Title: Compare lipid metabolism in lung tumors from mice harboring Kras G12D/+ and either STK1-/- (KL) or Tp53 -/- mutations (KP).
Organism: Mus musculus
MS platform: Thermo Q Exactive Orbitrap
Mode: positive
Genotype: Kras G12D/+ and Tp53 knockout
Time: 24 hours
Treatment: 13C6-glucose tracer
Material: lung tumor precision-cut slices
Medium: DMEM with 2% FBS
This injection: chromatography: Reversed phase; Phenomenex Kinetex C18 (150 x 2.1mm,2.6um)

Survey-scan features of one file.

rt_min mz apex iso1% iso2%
12.48 891.647 6.9e5 - -
12.49 714.543 1.9e6 - -
12.49 582.509 1.8e6 44 -
12.49 1446.177 1.7e6 58 95
12.49 604.537 1.5e6 - -
12.49 1444.176 1.4e6 - -
12.49 1444.071 1.3e6 83 -
12.49 754.586 1.3e6 - -
12.49 586.522 9.4e5 - -
12.49 756.530 9.1e5 - -
12.49 819.570 6.9e5 - -
12.49 1421.076 6.6e5 - -
12.49 1394.095 6.0e5 - -
12.49 686.560 5.0e5 - -
12.50 512.197 9.7e5 - -
12.50 889.641 8.5e5 - -
12.50 751.576 6.8e5 - -
12.51 585.518 1.4e6 - -
12.51 903.538 7.9e5 - -
12.51 731.568 7.9e5 - -
12.51 603.503 7.5e5 - -
12.51 757.555 6.5e5 - -
12.51 1446.125 5.3e5 - -
12.52 547.472 1.4e6 42 -
12.52 550.482 1.2e6 - -
12.52 715.546 1.0e6 - -
12.52 688.567 7.7e5 - -
12.52 804.574 7.0e5 - -
12.52 748.682 6.4e5 - -
12.52 854.626 5.9e5 - -
12.52 1524.131 4.7e5 - -
12.52 782.602 2.6e6 - -
12.52 1534.197 2.0e6 - -
12.52 739.652 1.2e6 - -
12.53 733.634 3.9e6 - -
12.53 745.672 1.5e6 56 -
12.53 659.534 1.4e6 - -
12.53 771.636 1.2e6 41 -
12.53 731.691 7.5e5 - -
12.54 829.677 4.4e6 48 -
12.54 678.544 4.2e6 55 -
12.54 732.631 4.1e6 - -
12.54 735.640 3.8e6 51 53
12.54 730.623 3.6e6 - -
12.54 734.637 3.5e6 - -
12.54 729.620 2.7e6 - -
12.54 728.617 2.4e6 - -
12.54 1454.147 2.4e6 100 59
12.54 656.524 1.8e6 50 -
12.54 1497.197 1.4e6 117 -
12.54 552.635 1.2e6 - -
12.54 747.680 1.1e6 - -
12.54 743.667 1.0e6 - -
12.54 1513.141 9.7e5 - -
12.54 843.639 8.3e5 - -
12.54 749.686 7.9e5 - -
12.54 832.695 7.2e5 67 -
12.54 1517.161 6.0e5 - -
12.55 731.627 3.0e6 - -
12.55 537.535 2.8e6 37 -
12.55 764.559 2.6e6 - -
12.55 1535.199 1.3e6 - -
12.55 1554.185 9.9e5 102 -
12.55 1540.207 7.5e5 - -
12.55 1565.221 6.7e5 - -
12.55 1485.184 5.4e5 - -
12.56 730.540 2.0e6 - -
12.56 826.676 6.3e5 - -
12.56 717.562 6.3e5 - -
12.56 1537.215 5.7e5 - -
12.57 778.626 1.7e6 - -
12.57 970.718 1.2e6 54 -
12.57 842.636 1.2e6 - -
12.57 1501.218 9.8e5 - -
12.57 1495.186 7.2e5 - -
12.57 1648.446 4.9e5 - -
12.58 551.631 4.9e6 - -
12.58 820.620 4.2e6 - -
12.58 1422.124 2.8e6 76 41
12.58 1481.166 2.5e6 57 53
12.58 1470.088 2.5e6 94 77
12.58 767.686 2.1e6 - -
12.58 1446.087 1.4e6 74 39
12.58 1420.110 1.4e6 102 -
12.58 1497.106 1.4e6 51 -
12.58 1426.063 1.1e6 98 83
12.58 764.676 1.1e6 64 -
12.58 1491.147 1.0e6 - -
12.58 694.597 9.4e5 - -
12.58 1472.142 6.9e5 - -
12.58 828.641 6.8e5 - -
12.58 713.580 6.0e5 - -
12.59 1464.172 3.2e6 100 64
12.59 778.575 2.4e6 - -
12.59 635.534 1.8e6 47 -
12.59 1462.158 1.8e6 77 -
12.59 1437.105 9.9e5 39 87
12.59 1468.192 7.9e5 - -
12.59 841.577 6.8e5 - -
12.59 775.713 6.1e5 - -
12.59 710.569 5.6e5 - -
12.59 765.562 9.3e5 - -
12.59 714.583 9.1e5 - -
12.59 823.630 8.9e5 - -
12.59 1512.136 8.1e5 - -
12.59 818.589 6.8e5 - -
12.59 1582.210 5.9e5 97 -
12.59 717.526 5.7e5 - -
12.59 1476.133 5.3e5 - -
12.59 618.508 5.1e5 - -
12.59 1525.227 5.0e5 - -
12.60 561.524 4.0e6 39 -
12.60 632.524 2.1e6 45 -
12.60 863.684 2.0e6 59 39
12.60 768.688 1.4e6 39 -
12.60 712.576 1.1e6 - -
12.60 731.543 9.1e5 - -
12.60 1520.104 6.9e5 - -
12.60 1499.115 6.7e5 - -
12.60 1493.099 5.1e5 - -
12.61 1454.095 4.4e6 90 60
12.61 797.652 4.0e6 45 17
12.61 1490.188 1.6e6 53 -
12.61 1446.129 1.4e6 83 -
12.61 827.625 1.0e6 - -
12.61 1436.103 9.5e5 - -
12.61 715.587 9.2e5 - -
12.61 716.589 8.8e5 - -
12.61 717.593 8.3e5 - -
12.61 1469.199 6.3e5 - -
12.61 1460.117 5.5e5 - -
12.61 1191.809 5.3e5 - -
12.61 599.543 5.1e5 - -
12.62 540.503 4.4e6 51 -
12.62 575.540 3.7e6 42 -
12.62 1473.103 1.3e6 - -
12.62 808.621 5.7e5 - -
12.62 731.605 5.7e5 - -
12.62 851.628 5.0e5 - -
12.63 660.541 2.3e6 - -
12.63 1498.159 8.0e5 - -
12.64 756.634 4.6e6 57 -
12.64 611.534 2.5e6 - -
12.64 788.543 1.2e6 51 -
12.64 814.558 8.4e5 - -
12.64 731.628 8.4e5 - -
12.64 1409.106 6.3e5 - -
12.64 692.523 6.1e5 - -
12.65 608.524 3.8e6 39 -
12.65 866.645 1.5e6 - -
12.65 1474.109 7.8e5 - -
12.65 744.643 7.5e5 - -
12.65 707.568 5.1e6 42 16
12.65 806.569 1.9e6 - -
12.65 576.497 1.3e6 26 -
12.65 846.636 1.0e6 69 -
12.65 849.619 7.3e5 - -
12.65 821.645 6.7e5 - -
12.65 1565.167 5.5e5 - -
12.66 773.579 5.0e6 41 21
12.66 862.631 4.0e6 54 -
12.66 1342.926 3.7e6 106 49
12.66 573.487 1.3e6 - -
12.66 1492.202 1.1e6 79 45
12.66 1108.772 1.1e6 55 -
12.66 824.656 1.0e6 - -
12.66 723.510 9.7e5 - -
12.66 722.500 8.6e5 - -
12.66 764.659 7.5e5 - -
12.66 823.654 7.3e5 - -
12.66 1325.901 7.3e5 74 -
12.66 1542.219 5.9e5 149 -
12.66 769.671 5.6e5 - -
12.66 1588.166 4.8e5 138 94
12.67 865.641 2.7e6 - -
12.67 1478.094 1.7e6 97 -
12.67 685.435 1.7e6 60 -
12.67 612.537 1.1e6 - -
12.67 1546.119 9.7e5 80 -
12.67 1624.223 5.9e5 112 -
12.67 1627.234 5.1e5 - -
12.67 775.691 5.0e5 - -
12.68 798.540 2.2e6 51 -
12.68 607.391 1.5e6 63 -
12.68 563.540 1.3e6 47 -
12.68 598.540 1.2e6 - -
12.68 867.648 1.2e6 50 -
12.68 848.615 1.2e6 - -
12.68 835.668 1.1e6 50 -
12.68 825.660 8.5e5 81 -
12.68 771.677 8.1e5 47 64
12.68 828.669 6.7e5 - -
12.68 822.653 6.6e5 - -
12.68 1544.108 5.1e5 108 -
12.69 819.637 1.3e6 54 -
12.69 1552.109 1.1e6 93 50
12.69 624.236 9.9e5 43 -
12.69 1523.120 7.9e5 66 -
12.69 1562.227 7.8e5 - -
12.69 1228.996 7.5e5 118 -
12.69 629.550 6.4e5 - -
12.69 1501.177 4.9e5 - -
12.70 665.513 1.0e6 54 -
12.70 781.619 9.3e5 - -
12.70 964.780 7.1e5 - -
12.70 1548.184 5.8e5 - -
12.70 1566.174 4.8e5 - -
12.71 1511.209 1.2e6 73 45
12.71 1577.218 1.1e6 - -
12.71 1538.151 1.0e6 - -
12.71 936.749 9.0e5 - -
12.71 690.506 5.5e5 - -
12.71 1464.135 5.0e5 - -
12.72 1529.114 1.9e6 - -
12.72 1574.208 1.1e6 107 -
12.72 1484.185 1.0e6 - -
12.72 782.666 1.0e6 - -
12.72 668.523 9.0e5 - -
12.72 770.626 3.6e6 - -
12.72 772.633 2.8e6 - -
12.72 1134.787 1.2e6 65 -
12.72 1497.163 8.4e5 - -
12.72 1522.116 7.8e5 - -
12.72 792.700 7.6e5 - -
12.72 1546.167 4.8e5 - -
12.73 723.564 3.2e6 55 13
12.73 1510.203 1.0e6 - -
12.73 786.680 8.0e5 - -
12.73 1579.226 6.2e5 - -
12.73 822.593 5.9e5 - -
12.73 1564.163 5.8e5 - -
12.73 817.590 5.4e5 - -
12.73 1563.228 5.3e5 - -
12.73 1502.181 5.0e5 - -
12.74 1527.203 5.6e6 76 50
12.74 777.650 5.5e6 66 78
12.74 784.582 4.8e6 - -
12.74 773.637 4.2e6 - -
12.74 1524.194 4.2e6 96 53
12.74 824.615 3.5e6 67 -
12.74 1559.213 1.7e6 - -
12.74 1528.110 1.6e6 - -
12.74 793.703 1.5e6 - -
12.74 1539.155 1.0e6 - -
12.74 1499.166 9.0e5 90 -
12.74 1537.225 6.3e5 95 -
12.74 1582.213 6.1e5 130 -
12.75 771.629 4.4e6 - -
12.75 1514.150 3.8e6 106 67
12.75 781.663 2.1e6 - -
12.75 1556.197 2.0e6 97 -
12.75 791.697 1.5e6 - -
12.75 783.670 1.3e6 72 -
12.75 787.683 1.3e6 70 106
12.75 1547.163 6.3e5 - -
12.75 696.649 5.5e5 - -
12.75 1542.110 4.9e5 - -
12.75 805.632 4.7e5 - -
12.76 774.540 5.7e6 44 -
12.76 781.583 5.4e6 37 -
12.76 774.641 5.4e6 - -
12.76 776.647 4.7e6 - -
12.76 820.585 2.6e6 60 -
12.76 1530.122 1.9e6 76 -
12.76 800.555 1.3e6 - -
12.76 1485.190 6.5e5 66 -
12.76 1493.162 6.3e5 - -
12.76 823.594 5.1e5 - -
12.76 1604.236 4.7e5 87 -
12.77 730.564 3.0e6 43 -
12.77 1480.110 2.0e6 103 -
12.77 802.574 1.1e6 65 48
12.77 541.482 1.1e6 - -
12.77 575.566 9.6e5 55 -
12.77 816.588 8.7e5 - -
12.77 716.594 7.3e5 - -
12.77 690.542 6.9e5 - -
12.77 565.532 6.6e5 - -
12.77 937.753 6.3e5 - -
12.77 889.700 6.2e5 - -
12.77 587.606 6.0e5 - -
12.77 577.572 5.9e5 - -
12.77 587.539 5.3e5 - -
12.77 564.528 5.1e5 - -
12.77 568.542 4.9e5 - -
12.78 548.555 2.3e6 - -
12.78 546.549 1.9e6 - -
12.78 571.552 1.2e6 59 -
12.78 847.662 6.9e5 - -
12.78 1486.119 5.7e5 - -
12.79 644.523 1.9e6 - -
12.79 573.559 1.0e6 - -
12.79 533.505 1.0e6 - -
12.79 579.579 8.3e5 60 -
12.79 567.539 7.3e5 - -
12.79 563.464 7.0e5 - -
12.79 570.549 6.0e5 - -
12.79 756.551 4.8e5 - -
12.79 554.576 4.7e5 - -
12.79 745.607 4.6e5 - -
12.79 561.519 4.8e6 33 15
12.79 534.508 2.4e6 - -
12.79 538.522 2.3e6 43 -
12.79 540.528 1.7e6 44 -
12.79 535.512 1.6e6 - -
12.79 532.502 1.5e6 - -
12.79 552.569 1.4e6 - -
12.79 542.535 1.4e6 57 -
12.79 641.513 1.3e6 46 -
12.79 547.552 1.2e6 - -
12.79 530.495 1.1e6 - -
12.79 569.546 9.8e5 - -
12.79 531.498 8.0e5 - -
12.79 1532.200 7.4e5 - -
12.79 626.513 6.9e5 - -
12.79 849.668 6.7e5 - -
12.79 801.558 6.5e5 - -
12.79 782.650 6.1e5 - -
12.79 1603.234 5.2e5 - -
12.80 536.515 2.7e6 41 -
12.80 780.589 2.4e6 - -
12.80 1507.125 2.1e6 49 41
12.80 550.562 1.7e6 41 -
12.80 544.542 1.5e6 - -
12.80 585.599 1.0e6 33 -
12.80 545.545 9.9e5 - -
12.80 853.680 9.3e5 - -
12.80 549.559 7.4e5 - -
12.80 623.503 6.8e5 - -
12.80 598.603 5.5e5 - -
12.80 855.688 4.9e5 - -
12.81 696.613 9.3e5 42 -
12.81 520.472 9.1e5 - -
12.81 645.527 8.7e5 - -
12.81 1532.134 7.7e5 91 -
12.81 851.674 7.5e5 64 -
12.81 817.701 7.2e5 63 -
12.81 850.672 7.1e5 - -
12.81 891.657 5.2e5 - -
12.82 789.665 3.8e6 46 -
12.82 1540.164 1.2e6 87 -
12.82 771.561 9.8e5 - -
12.82 891.716 4.8e5 - -
12.82 1600.221 4.8e5 112 -
12.83 1498.119 2.5e6 82 -
12.83 1553.218 2.0e6 86 -
12.83 613.555 1.3e6 56 -
12.83 807.635 1.2e6 51 -
12.83 620.523 1.1e6 48 -
12.83 797.692 5.6e5 - -
12.83 608.559 5.0e5 - -
12.83 827.653 4.6e5 - -
12.84 617.513 1.7e6 49 -
12.84 1542.182 1.6e6 82 73
12.84 1584.232 1.5e6 94 77
12.84 1524.133 9.7e5 89 -
12.84 1474.118 8.6e5 82 71
12.84 846.636 5.9e5 - -
12.85 1492.130 3.4e6 102 59
12.85 734.605 3.4e6 39 -
12.85 1500.133 2.8e6 102 57
12.85 801.659 2.6e6 - -
12.85 800.655 2.3e6 - -
12.85 599.503 1.6e6 40 -
12.85 602.513 1.0e6 - -
12.85 1545.192 8.0e5 97 -
12.85 799.699 6.5e5 - -
12.85 841.577 6.2e5 - -
12.86 803.666 3.2e6 61 65
12.86 775.630 2.8e6 42 20
12.86 802.662 2.3e6 - -
12.86 1534.176 2.3e6 102 58
12.86 1550.208 2.3e6 80 57
12.86 799.652 2.1e6 - -
12.86 1561.233 1.8e6 - -
12.86 1555.224 1.6e6 60 -
12.86 807.680 1.2e6 30 40
12.86 1563.233 8.6e5 101 -
12.86 733.583 8.2e5 - -
12.86 757.605 7.9e5 - -
12.86 1575.267 6.4e5 - -
12.86 893.777 4.8e5 - -
12.86 798.649 2.0e6 - -
12.86 574.555 1.8e6 42 -
12.86 1507.186 9.5e5 - -
12.86 761.621 9.2e5 - -
12.86 764.671 8.9e5 48 -
12.86 1628.246 7.2e5 - -
12.86 1611.249 5.2e5 - -
12.86 646.612 5.1e5 - -
12.87 605.550 4.7e6 48 10
12.87 808.666 2.8e6 42 19
12.87 592.566 1.7e6 49 -
12.87 758.607 1.4e6 72 -
12.87 797.645 1.3e6 - -
12.87 818.565 9.5e5 67 -
12.87 1605.298 9.4e5 - -
12.87 756.601 6.5e5 - -
12.87 1550.148 4.9e5 94 50
12.88 1542.142 1.0e6 73 -
